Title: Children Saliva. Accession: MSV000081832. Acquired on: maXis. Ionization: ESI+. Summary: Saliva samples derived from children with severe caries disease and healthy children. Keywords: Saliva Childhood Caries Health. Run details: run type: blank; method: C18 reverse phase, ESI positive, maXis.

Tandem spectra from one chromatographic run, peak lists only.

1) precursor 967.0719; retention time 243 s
135.0071 / 0.042
226.1001 / 0.050
228.1234 / 0.037
236.1596 / 0.046
250.9072 / 0.060
345.9877 / 0.030
433.9391 / 0.039
566.9219 / 0.039
676.9248 / 0.036
677.9842 / 0.078
750.8284 / 0.033
790.0053 / 0.090
879.8758 / 0.031
922.0087 / 1.000
922.1757 / 0.115
923.0061 / 0.344
923.2031 / 0.031
924.0140 / 0.037

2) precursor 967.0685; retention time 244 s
236.1603 / 0.057
259.9511 / 0.031
414.9761 / 0.031
516.1255 / 0.033
622.2266 / 0.032
687.4205 / 0.032
789.9928 / 0.111
921.8396 / 0.035
922.0085 / 1.000
923.0072 / 0.315
924.0331 / 0.050

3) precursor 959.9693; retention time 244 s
349.0193 / 0.039
454.9548 / 0.170
463.1985 / 0.154
482.9843 / 0.116
489.0555 / 0.057
558.9605 / 0.141
562.0067 / 0.093
660.6387 / 0.363
669.7805 / 0.126
683.9650 / 0.126
688.7487 / 0.082
727.7364 / 0.054
736.0340 / 0.064
743.6907 / 0.129
761.1384 / 0.180
773.5703 / 0.126
807.2035 / 0.085
809.9722 / 0.136
837.9064 / 0.159
838.4742 / 0.062
842.6905 / 0.129
900.9081 / 0.100
903.9880 / 0.111
959.9673 / 1.000

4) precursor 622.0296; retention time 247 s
226.9091 / 0.032
227.9272 / 0.036
241.9338 / 0.032
249.9946 / 0.034
265.9458 / 0.033
288.9955 / 0.034
289.9388 / 0.038
293.1851 / 0.036
296.0712 / 0.038
311.9564 / 0.042
315.9406 / 0.029
333.9270 / 0.029
347.9608 / 0.035
348.0026 / 0.032
352.0317 / 0.039
393.9655 / 0.057
409.7154 / 0.050
413.9765 / 0.030
420.8574 / 0.034
479.0060 / 0.032
489.8224 / 0.033
518.8988 / 0.030
519.9849 / 0.045
529.7957 / 0.034
538.0197 / 0.046
540.0062 / 0.126
619.2350 / 0.041
622.0264 / 1.000

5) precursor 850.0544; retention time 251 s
79.8691 / 0.245
328.0766 / 0.210
332.9342 / 0.433
363.0760 / 0.067
364.2950 / 0.054
388.9548 / 0.183
489.8234 / 0.147
563.0298 / 0.152
564.9604 / 0.219
573.0068 / 0.174
590.6655 / 0.384
614.5629 / 0.125
661.9034 / 0.183
662.6783 / 0.161
675.9828 / 0.054
747.7015 / 0.170
772.8698 / 0.254
773.0453 / 0.143
795.0470 / 0.250
807.9906 / 0.978
808.0219 / 1.000
809.0072 / 0.308
811.9858 / 0.116
847.2882 / 0.192

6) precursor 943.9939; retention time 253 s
153.1653 / 0.126
161.8085 / 0.075
268.9722 / 0.262
367.9746 / 0.096
376.8405 / 0.139
436.9731 / 0.157
488.8719 / 0.259
523.2006 / 0.190
589.8235 / 0.151
609.7625 / 0.036
644.0289 / 0.175
685.0051 / 0.145
691.1111 / 0.229
726.9308 / 0.069
735.9041 / 0.187
739.6503 / 0.099
741.1594 / 0.190
850.9261 / 0.072
862.6985 / 0.075
884.0255 / 0.229
944.0021 / 1.000

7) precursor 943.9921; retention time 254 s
228.1213 / 0.184
228.2270 / 0.076
318.3665 / 0.087
436.7117 / 0.157
596.0703 / 0.089
607.1819 / 0.047
686.9876 / 0.094
693.8397 / 0.079
783.7367 / 0.055
808.5127 / 0.102
821.4146 / 0.126
829.0639 / 0.087
832.8630 / 0.110
834.6140 / 0.087
842.1652 / 0.081
865.1748 / 0.037
896.7270 / 0.218
944.0048 / 1.000

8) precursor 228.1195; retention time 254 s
152.9046 / 0.831
185.1037 / 1.000
188.9908 / 0.727
204.0162 / 0.870
204.9711 / 0.701

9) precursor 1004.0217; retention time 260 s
213.0133 / 0.140
282.8414 / 0.089
361.8125 / 0.054
507.7963 / 0.063
585.1160 / 0.044
751.2936 / 0.136
753.5229 / 0.073
772.6622 / 0.104
787.6518 / 0.080
841.9248 / 0.069
861.9569 / 0.076
863.2339 / 0.079
911.0702 / 0.095
929.8348 / 0.048
930.5299 / 0.086
940.9349 / 0.080
943.8408 / 0.045
944.0019 / 1.000
944.9833 / 0.276
945.3170 / 0.051
946.0765 / 0.120
946.1325 / 0.072
957.9722 / 0.094

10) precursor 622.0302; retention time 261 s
183.0128 / 0.035
206.9645 / 0.039
216.9894 / 0.039
217.1570 / 0.040
219.8454 / 0.024
225.9140 / 0.042
245.9349 / 0.029
253.9751 / 0.027
267.9404 / 0.078
270.9622 / 0.041
272.9381 / 0.027
274.9451 / 0.037
289.9426 / 0.030
311.9496 / 0.086
352.9366 / 0.045
354.9757 / 0.033
391.9845 / 0.045
393.9656 / 0.107
410.7633 / 0.015
415.9597 / 0.050
539.9988 / 0.078
543.7197 / 0.039
556.9922 / 0.063
563.8373 / 0.020
569.0579 / 0.021
578.1098 / 0.021
578.8780 / 0.023
622.0255 / 1.000

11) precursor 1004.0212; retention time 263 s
335.2061 / 0.143
366.7306 / 0.044
368.8397 / 0.137
462.8519 / 0.143
486.7343 / 0.124
547.9674 / 0.141
565.9849 / 0.134
575.9720 / 0.061
632.9009 / 0.105
654.9974 / 0.092
689.7647 / 0.128
749.2103 / 0.134
834.2020 / 0.076
835.8024 / 0.050
864.9683 / 0.071
920.8370 / 0.141
931.8627 / 0.172
940.8907 / 0.103
943.8724 / 0.048
943.9955 / 1.000
944.9940 / 0.328
946.9924 / 0.109
948.5226 / 0.044
978.8755 / 0.074

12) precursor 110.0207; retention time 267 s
82.9961 / 0.250
87.0040 / 1.000
97.0248 / 0.194
99.0120 / 0.230
110.0217 / 0.952

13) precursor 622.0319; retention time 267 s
206.9715 / 0.032
225.9315 / 0.088
245.9466 / 0.029
269.9308 / 0.038
291.9407 / 0.065
309.9517 / 0.108
331.9558 / 0.043
350.9468 / 0.029
358.9502 / 0.060
373.9658 / 0.045
392.9348 / 0.051
393.9571 / 0.019
395.9583 / 0.030
415.9755 / 0.078
475.9961 / 0.024
487.4480 / 0.053
488.9249 / 0.032
504.0573 / 0.027
525.0153 / 0.023
528.7125 / 0.039
540.0051 / 0.023
551.7365 / 0.021
558.0080 / 0.027
559.0279 / 0.025
575.3228 / 0.035
581.9493 / 0.022
601.7686 / 0.015
622.0334 / 1.000

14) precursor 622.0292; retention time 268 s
177.0127 / 0.070
186.9651 / 0.060
228.9074 / 0.045
231.8744 / 0.049
245.9352 / 0.046
248.9818 / 0.046
249.8951 / 0.070
274.9306 / 0.040
287.9452 / 0.045
289.9675 / 0.043
333.9419 / 0.064
365.1705 / 0.053
392.0247 / 0.061
393.9619 / 0.075
405.1188 / 0.062
411.9844 / 0.052
415.9825 / 0.045
457.9875 / 0.044
477.9837 / 0.082
478.0168 / 0.054
514.0874 / 0.040
518.0024 / 0.068
539.9995 / 0.129
542.8646 / 0.056
558.0148 / 0.063
559.0218 / 0.053
597.9545 / 0.045
622.0314 / 1.000

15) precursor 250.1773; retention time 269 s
179.9692 / 0.198
180.9861 / 0.217
208.9105 / 0.157
214.8733 / 0.242
250.1797 / 1.000

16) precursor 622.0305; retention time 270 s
170.9668 / 0.042
208.9588 / 0.026
226.9127 / 0.033
232.9209 / 0.056
250.9021 / 0.046
259.0621 / 0.043
269.9324 / 0.100
273.9467 / 0.034
289.9368 / 0.037
310.9536 / 0.039
313.9356 / 0.037
331.9506 / 0.050
391.9810 / 0.041
413.0113 / 0.038
413.9836 / 0.061
415.0486 / 0.057
417.9683 / 0.039
475.9906 / 0.090
476.0476 / 0.046
513.1392 / 0.043
527.8215 / 0.027
539.9996 / 0.075
546.9271 / 0.028
547.9160 / 0.026
548.1129 / 0.049
587.1987 / 0.034
593.9909 / 0.035
622.0293 / 1.000

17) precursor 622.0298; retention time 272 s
229.9171 / 0.037
248.9195 / 0.038
288.8083 / 0.034
292.9324 / 0.066
309.9660 / 0.042
333.9467 / 0.039
334.9536 / 0.033
349.1834 / 0.035
352.9644 / 0.029
373.2558 / 0.027
373.9686 / 0.051
392.9690 / 0.038
394.0039 / 0.029
401.1748 / 0.036
413.9739 / 0.060
414.9636 / 0.040
415.9558 / 0.029
427.1140 / 0.041
475.9813 / 0.060
477.9983 / 0.092
503.0891 / 0.038
538.0068 / 0.038
540.0079 / 0.186
578.9794 / 0.031
579.0330 / 0.035
581.0425 / 0.036
581.9719 / 0.035
622.0294 / 1.000

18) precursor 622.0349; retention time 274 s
184.9544 / 0.032
186.9711 / 0.025
211.9666 / 0.025
243.9396 / 0.046
245.9392 / 0.031
247.9294 / 0.041
248.9797 / 0.028
255.0512 / 0.044
267.9368 / 0.043
269.9289 / 0.031
290.9359 / 0.043
309.9654 / 0.036
327.1654 / 0.031
356.9635 / 0.028
395.2272 / 0.032
408.9304 / 0.032
413.9901 / 0.039
435.0680 / 0.025
456.0011 / 0.031
468.9879 / 0.048
475.9875 / 0.031
477.9921 / 0.047
507.1318 / 0.030
540.0219 / 0.143
557.9581 / 0.028
558.0165 / 0.062
566.0585 / 0.029
622.0291 / 1.000

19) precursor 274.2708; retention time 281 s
99.9884 / 0.064
100.0846 / 0.155
106.0944 / 0.120
113.1348 / 0.034
119.0019 / 0.097
166.9923 / 0.123
228.1325 / 0.103
234.0730 / 0.014
255.2467 / 0.147
272.2553 / 0.152
274.2708 / 1.000

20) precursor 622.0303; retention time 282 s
191.0505 / 0.056
191.9585 / 0.041
227.9252 / 0.056
230.9231 / 0.060
246.9156 / 0.083
247.9315 / 0.049
248.9796 / 0.047
290.9273 / 0.041
291.9389 / 0.058
292.9224 / 0.065
311.9515 / 0.075
329.9684 / 0.077
331.9571 / 0.063
334.9534 / 0.042
351.9524 / 0.094
369.9611 / 0.064
449.1896 / 0.040
463.1139 / 0.093
475.9898 / 0.039
477.9931 / 0.090
540.0065 / 0.063
541.0092 / 0.064
558.0030 / 0.101
559.0541 / 0.039
581.0112 / 0.048
586.4266 / 0.041
590.3728 / 0.047
622.0299 / 1.000

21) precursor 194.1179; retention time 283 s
152.9335 / 0.169
154.0875 / 0.069
175.1104 / 0.143
194.1208 / 1.000

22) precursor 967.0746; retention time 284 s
226.1051 / 0.050
247.9311 / 0.037
258.9638 / 0.069
274.9321 / 0.041
299.9218 / 0.050
321.8766 / 0.056
329.9729 / 0.045
411.0330 / 0.073
433.9404 / 0.039
454.9485 / 0.076
524.7686 / 0.047
545.9689 / 0.037
555.9809 / 0.038
565.9820 / 0.053
626.8142 / 0.044
677.9809 / 0.101
678.0907 / 0.047
678.9937 / 0.078
789.9240 / 0.074
789.9811 / 0.081
790.9911 / 0.062
899.1998 / 0.042
922.0069 / 1.000
922.7768 / 0.042
922.9998 / 0.208
923.0835 / 0.048
923.3550 / 0.052
924.0194 / 0.149

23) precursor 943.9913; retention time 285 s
337.0861 / 0.154
370.8057 / 0.149
377.7000 / 0.065
389.2369 / 0.236
437.7309 / 0.238
446.8464 / 0.141
449.6764 / 0.131
490.7098 / 0.173
501.0074 / 0.131
572.5833 / 0.044
658.1359 / 0.099
666.8663 / 0.196
727.9894 / 0.123
810.6194 / 0.136
821.1027 / 0.173
892.2143 / 0.089
905.8975 / 0.107
907.8634 / 0.136
910.9337 / 0.136
944.0052 / 1.000

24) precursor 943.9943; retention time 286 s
324.6988 / 0.059
481.7073 / 0.163
769.8742 / 0.100
810.8674 / 0.102
822.7302 / 0.134
845.7046 / 0.041
877.2168 / 0.102
882.7349 / 0.079
895.0470 / 0.093
910.7250 / 0.109
931.8564 / 0.052
943.9958 / 1.000

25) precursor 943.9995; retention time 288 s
170.0849 / 0.185
228.1116 / 0.152
238.8491 / 0.100
303.9110 / 0.163
306.2094 / 0.105
332.0304 / 0.243
405.0979 / 0.132
413.1711 / 0.214
450.7410 / 0.087
453.1690 / 0.125
466.9806 / 0.125
479.0121 / 0.105
488.0191 / 0.183
520.7103 / 0.150
548.0432 / 0.172
559.0826 / 0.136
588.7840 / 0.143
611.2501 / 0.118
680.6941 / 0.098
689.2733 / 0.107
753.6306 / 0.145
784.4744 / 0.125
808.8185 / 0.107
866.6910 / 0.105
873.9209 / 0.243
910.0596 / 0.091
924.9037 / 0.094
943.9929 / 1.000

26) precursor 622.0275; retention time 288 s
132.9851 / 0.044
136.9730 / 0.058
179.0709 / 0.051
228.9149 / 0.034
229.9547 / 0.056
248.9178 / 0.035
249.1201 / 0.036
289.9394 / 0.034
291.9369 / 0.119
292.9387 / 0.038
310.0241 / 0.039
311.9568 / 0.041
330.0239 / 0.037
351.9640 / 0.039
353.9483 / 0.044
393.9742 / 0.044
404.0043 / 0.049
413.9701 / 0.049
415.9657 / 0.049
417.2639 / 0.046
475.9909 / 0.039
515.1102 / 0.046
528.7220 / 0.036
558.0220 / 0.054
563.0065 / 0.037
604.2825 / 0.039
605.8986 / 0.039
622.0298 / 1.000

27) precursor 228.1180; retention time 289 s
90.9744 / 0.048
123.1210 / 0.361
183.1340 / 0.197
188.9785 / 0.269
195.0802 / 0.241
204.9621 / 0.204
206.8245 / 0.058
228.1201 / 1.000

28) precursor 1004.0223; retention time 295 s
413.0383 / 0.235
447.0036 / 0.202
504.9755 / 0.096
560.7322 / 0.162
634.0014 / 0.120
678.0615 / 0.040
758.0328 / 0.073
762.2122 / 0.198
770.8987 / 0.106
811.0383 / 0.089
818.9288 / 0.080
842.8321 / 0.162
851.8451 / 0.101
898.7393 / 0.094
923.8660 / 0.158
930.5012 / 0.122
943.9856 / 1.000
944.0625 / 0.096
944.9908 / 0.202
945.0577 / 0.089
946.0002 / 0.122
947.7124 / 0.113
953.0647 / 0.073
968.8904 / 0.068
975.0603 / 0.120
985.0059 / 0.075
1001.3448 / 0.078

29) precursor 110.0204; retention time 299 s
96.0051 / 0.504
99.0131 / 1.000
99.9581 / 0.120
110.0184 / 0.282

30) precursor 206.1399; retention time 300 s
159.1528 / 0.219
165.1128 / 0.100
182.9828 / 0.191
188.1247 / 0.116
188.1535 / 0.044
206.1362 / 1.000
